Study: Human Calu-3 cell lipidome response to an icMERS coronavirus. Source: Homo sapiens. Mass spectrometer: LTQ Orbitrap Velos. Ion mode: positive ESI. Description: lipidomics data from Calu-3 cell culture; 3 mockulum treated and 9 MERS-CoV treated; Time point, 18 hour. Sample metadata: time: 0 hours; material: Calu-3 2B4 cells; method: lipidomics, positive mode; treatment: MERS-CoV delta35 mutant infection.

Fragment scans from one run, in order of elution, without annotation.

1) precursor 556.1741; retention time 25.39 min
124.966:11
251.302:5
282.156:9
283.161:11
305.203:10
311.349:14
345.365:7
371.299:9
372.149:9
373.662:5
381.157:14
383.360:6
399.363:5
405.220:15
416.149:8
421.346:9
431.933:6
436.443:5
444.481:5
471.214:30
472.219:8
492.807:10
496.391:31
498.473:9
508.569:7
512.164:12
513.340:55
519.042:9
520.401:6
521.446:9
537.461:18
538.521:96
539.472:100
540.715:16
547.288:29
548.339:29

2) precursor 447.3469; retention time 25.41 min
82.999:4
99.102:14
110.965:4
119.153:3
141.013:68
149.052:8
213.021:4
251.106:5
259.116:5
276.170:3
289.152:100
305.190:4
307.212:21
314.288:5
330.242:8
331.304:6
335.308:5
343.094:8
349.408:4
363.073:10
365.206:5
373.447:5
377.164:4
383.296:4
387.293:7
388.068:4
389.347:16
402.076:5
411.350:8
413.356:4
429.477:54
430.470:21
431.213:63
432.173:8
438.452:5
439.091:9

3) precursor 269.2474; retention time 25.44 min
85.106:1
95.106:5
111.063:1
113.078:2
123.133:7
127.091:1
128.976:2
133.166:2
137.056:5
139.136:2
143.067:2
153.170:4
163.156:1
165.165:2
168.152:2
185.082:5
187.033:23
195.157:2
200.192:2
205.144:6
207.062:4
209.153:4
210.204:3
211.129:2
215.223:3
223.235:3
225.978:2
227.035:2
228.214:1
233.259:23
234.215:1
237.158:8
239.264:1
242.097:2
251.217:100
253.034:1

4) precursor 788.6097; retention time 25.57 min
97.101:2
117.091:3
133.086:30
156.147:2
157.169:2
170.978:2
177.112:10
184.073:100
221.138:2
278.726:2
566.389:2
603.533:13
689.549:2
702.338:2
739.731:2
788.622:4

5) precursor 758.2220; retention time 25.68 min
118.885:2
126.851:2
147.066:3
149.045:8
165.031:2
184.073:100
200.932:2
221.085:7
225.045:3
281.051:21
299.062:14
328.998:2
341.018:13
355.069:11
359.028:7
384.982:2
415.036:13
429.089:9
494.331:2
503.112:3
521.567:2
546.468:2
584.005:2
686.369:2
733.191:2

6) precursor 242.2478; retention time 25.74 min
100.026:3
109.126:3
113.929:4
122.982:22
128.173:7
136.158:13
140.122:7
141.095:3
143.136:8
149.100:6
150.132:9
157.045:13
160.961:13
162.107:5
164.096:11
168.154:6
172.151:23
178.190:2
180.193:12
182.148:28
183.140:12
187.177:17
193.031:4
197.215:10
199.027:23
200.074:4
201.181:26
206.110:27
207.232:8
212.006:4
215.117:8
224.200:100
225.165:94

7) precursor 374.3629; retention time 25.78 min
149.030:9
288.939:6
289.868:8
311.303:6
313.968:6
315.296:5
317.279:6
329.293:9
339.184:7
356.371:100
357.314:65
358.176:17
359.091:6

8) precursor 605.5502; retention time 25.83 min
137.102:8
165.993:6
170.920:6
191.142:5
247.294:12
249.059:7
265.220:100
266.213:7
267.143:20
321.356:15
322.929:8
339.088:5
341.408:7
404.220:5
421.126:7
449.428:8
465.466:6
476.286:5
501.277:6
508.458:5
509.405:7
519.776:5
521.102:27
527.934:6
529.604:6
531.513:26
545.357:27
547.258:10
548.055:6
560.505:10
561.861:14
576.298:15
587.461:32
588.446:25
589.571:9
604.049:5

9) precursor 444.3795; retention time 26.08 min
179.154:7
183.185:9
253.163:6
276.253:7
293.334:6
301.871:8
308.113:6
310.296:7
311.336:20
313.095:10
317.673:6
321.212:6
323.165:29
325.350:6
327.277:5
339.011:10
340.003:6
341.111:6
345.212:7
346.256:5
349.397:7
359.193:20
360.044:17
365.396:11
367.351:6
370.930:9
381.318:10
385.341:27
387.404:17
399.297:10
409.141:7
426.353:62
427.370:97
429.212:100
435.461:8
438.736:5

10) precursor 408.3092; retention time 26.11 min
164.944:3
183.926:3
192.085:2
220.124:19
221.107:86
222.087:18
222.919:2
248.078:2
249.126:31
250.141:100
266.187:52
268.958:3
278.262:6
279.161:2
280.221:1
294.368:2
307.318:4
311.360:3
322.983:4
327.245:27
334.358:5
336.314:2
347.115:4
348.240:9
349.268:8
350.318:6
353.313:2
362.300:72
363.233:91
364.212:7
364.935:2
372.372:2
376.221:3
390.409:47
391.383:21
406.337:32

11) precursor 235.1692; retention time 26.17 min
81.055:3
105.007:11
109.077:15
119.024:4
123.056:16
128.954:10
130.993:39
133.083:11
135.142:2
136.022:2
137.027:11
138.095:6
147.091:1
150.032:2
151.142:4
159.112:2
162.034:1
165.062:20
175.186:11
175.881:5
177.057:6
179.161:48
180.046:6
189.231:12
191.177:1
193.056:42
194.009:8
199.155:9
200.124:3
205.077:1
217.177:100
218.186:13
218.993:6

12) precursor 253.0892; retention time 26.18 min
108.926:48
109.101:37
128.953:26
168.984:100
193.002:35
196.170:53

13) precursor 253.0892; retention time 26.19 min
59.046:6
81.067:2
96.954:2
98.008:2
99.096:4
103.103:2
106.976:2
109.104:5
111.081:4
123.113:2
128.944:2
137.120:4
139.093:3
141.130:3
149.099:2
153.169:2
159.073:2
169.054:10
171.818:6
175.112:4
176.178:2
176.918:3
189.124:2
193.101:26
195.038:17
196.097:11
197.007:6
207.156:5
208.135:3
209.108:2
210.098:4
211.065:31
212.255:2
217.245:9
235.148:100
236.177:14

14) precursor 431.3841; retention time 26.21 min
95.085:4
98.984:100
128.954:10
131.867:4
208.953:30
210.951:20
236.107:5
311.296:14
312.298:63
343.014:9
361.025:6
431.390:27

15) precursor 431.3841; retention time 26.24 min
94.979:4
99.059:2
107.044:4
131.080:4
135.102:2
147.177:2
149.073:5
151.151:2
163.145:9
173.092:24
181.210:2
191.131:4
198.210:4
208.249:5
209.072:14
211.083:2
226.262:6
227.199:4
228.168:17
242.844:2
244.117:100
245.195:3
272.290:3
311.380:6
312.298:15
318.942:12
320.951:18
342.081:2
343.128:8
347.010:2
371.382:2
373.236:2
385.357:2
386.327:8
413.376:9
414.394:7

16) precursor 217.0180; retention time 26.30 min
85.055:5
89.055:3
95.022:1
99.094:4
108.887:3
111.137:7
115.075:8
121.089:3
129.063:6
130.113:5
132.967:1
154.955:89
156.998:68
158.000:14
159.032:4
161.050:9
173.046:81
175.116:20
176.041:5
189.110:3
199.032:100
199.850:7
203.023:3

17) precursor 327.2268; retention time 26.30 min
95.054:3
95.059:3
95.085:6
98.984:44
105.033:4
164.920:16
174.991:7
228.111:4
232.074:3
243.174:6
266.985:6
269.895:4
285.296:3
290.988:3
327.227:100

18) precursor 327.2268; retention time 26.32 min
88.110:8
95.099:6
97.088:9
98.986:4
105.041:4
133.078:3
137.081:3
139.111:6
151.170:4
169.218:3
175.061:16
177.025:5
179.084:4
181.126:4
187.228:3
195.166:4
197.106:9
199.121:6
207.174:6
215.192:7
233.219:5
239.124:12
243.100:6
245.000:5
249.210:6
251.048:100
253.191:17
267.165:32
271.203:24
271.852:5
281.300:4
283.244:8
285.231:8
286.354:12
291.305:20
298.268:6

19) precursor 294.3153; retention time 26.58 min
81.096:4
96.985:8
108.989:9
112.100:8
121.043:4
135.146:4
137.060:3
150.135:4
155.049:4
161.064:3
164.033:5
165.154:4
169.091:4
181.182:5
195.130:3
197.131:13
199.071:4
204.029:5
206.218:3
207.133:5
216.161:5
217.141:4
221.246:8
231.248:8
234.173:8
235.126:21
236.113:23
238.219:12
248.251:12
249.286:10
250.129:8
253.998:4
266.314:4
276.140:100
277.260:95
278.257:8

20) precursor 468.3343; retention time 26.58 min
122.082:2
133.044:3
142.028:3
155.011:7
160.817:2
270.846:3
275.861:4
294.315:44
295.319:32
296.322:99
312.326:25
313.329:17
314.333:51
327.323:4
393.298:5
394.299:15
425.304:5
435.446:3
450.325:66
468.335:100

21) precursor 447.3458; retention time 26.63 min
99.046:2
141.004:7
151.118:1
289.109:12
294.305:100
295.160:1
307.139:3
387.239:2
389.254:2
411.249:1
429.403:6
431.053:51
432.157:3
438.687:1

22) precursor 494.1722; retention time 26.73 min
149.121:5
155.087:3
164.937:2
168.084:4
184.116:5
252.269:2
255.148:3
295.337:5
298.367:3
335.107:3
339.333:6
343.335:3
376.191:2
377.276:2
386.109:6
392.059:7
407.427:2
409.055:17
412.436:3
413.263:2
418.436:3
420.238:3
431.397:15
433.487:2
439.783:2
448.521:11
449.746:6
451.542:2
458.846:16
459.455:8
468.017:6
471.426:7
475.525:19
476.424:100
477.552:26
479.998:5

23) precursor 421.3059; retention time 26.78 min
123.038:3
137.040:4
154.885:4
193.056:6
194.074:3
207.129:3
209.104:3
213.065:3
277.131:5
279.071:3
315.324:4
321.161:3
322.210:5
336.084:3
337.123:6
338.991:10
341.093:4
347.330:4
348.354:5
349.326:3
358.143:5
359.372:3
360.373:3
361.300:4
362.244:3
363.300:10
365.046:4
375.325:4
376.348:41
377.883:8
380.186:6
385.305:10
386.249:4
403.313:100
404.425:12
421.304:74

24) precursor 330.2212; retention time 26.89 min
90.983:24
98.984:55
128.953:91
130.046:26
148.946:29
167.137:22
175.783:25
270.241:44
312.325:100
327.351:30

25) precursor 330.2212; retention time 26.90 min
128.939:9
164.919:4
169.033:5
174.086:4
174.940:7
176.004:4
182.151:7
182.953:4
190.172:4
203.158:5
227.127:4
244.961:8
246.034:6
249.121:4
249.828:5
252.313:5
253.052:33
254.061:9
255.026:7
256.165:5
267.170:4
268.337:5
270.167:40
271.276:5
272.162:5
274.287:4
285.249:9
286.137:4
287.763:7
295.242:4
296.346:7
309.371:6
310.209:4
312.250:100
313.285:26
321.740:6

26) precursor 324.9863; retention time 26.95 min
83.086:4
95.119:7
109.033:8
111.121:8
121.106:5
127.068:5
129.019:6
135.053:6
137.152:18
149.140:9
150.929:4
163.099:11
165.132:5
179.214:5
181.175:5
183.137:4
193.167:6
205.199:4
211.252:6
213.189:4
221.203:4
241.170:4
247.221:5
249.207:9
265.212:17
266.194:6
267.217:9
268.215:4
269.282:6
275.294:4
278.197:4
279.349:7
293.355:7
306.228:14
307.282:100
308.307:15

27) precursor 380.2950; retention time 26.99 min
212.202:3
268.145:100
269.122:10
321.289:3
324.215:67
325.205:8
362.351:5
363.264:4

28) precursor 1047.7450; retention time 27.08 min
338.256:12
653.389:9
707.530:10
725.643:6
843.470:9
877.551:17
880.386:13
917.385:25
962.623:100
963.482:60
967.892:20
984.511:16
986.451:12
987.579:20
989.635:25
990.571:4
1029.647:28

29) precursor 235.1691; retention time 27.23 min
81.025:2
95.976:1
107.029:3
109.051:5
111.060:7
119.020:7
123.033:11
125.110:3
128.910:14
130.998:3
133.073:9
139.140:3
141.119:1
147.179:4
151.084:20
156.939:1
158.970:5
161.025:3
162.945:3
164.110:1
165.118:10
175.020:33
178.025:1
179.138:100
180.119:2
190.078:1
192.052:13
192.999:66
194.047:7
199.066:9
207.116:10
217.200:97
217.946:1
219.086:7

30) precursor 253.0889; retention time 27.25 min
97.077:2
110.070:2
113.086:2
115.028:2
128.907:5
133.071:1
137.101:3
138.132:1
139.092:2
141.047:5
151.071:4
153.022:3
165.181:6
169.016:3
175.091:2
176.975:6
178.115:3
179.047:9
183.220:1
189.169:2
192.961:35
194.074:3
195.018:15
196.179:6
209.139:2
211.027:47
212.263:4
217.133:18
218.086:3
225.273:4
235.162:100
236.249:15
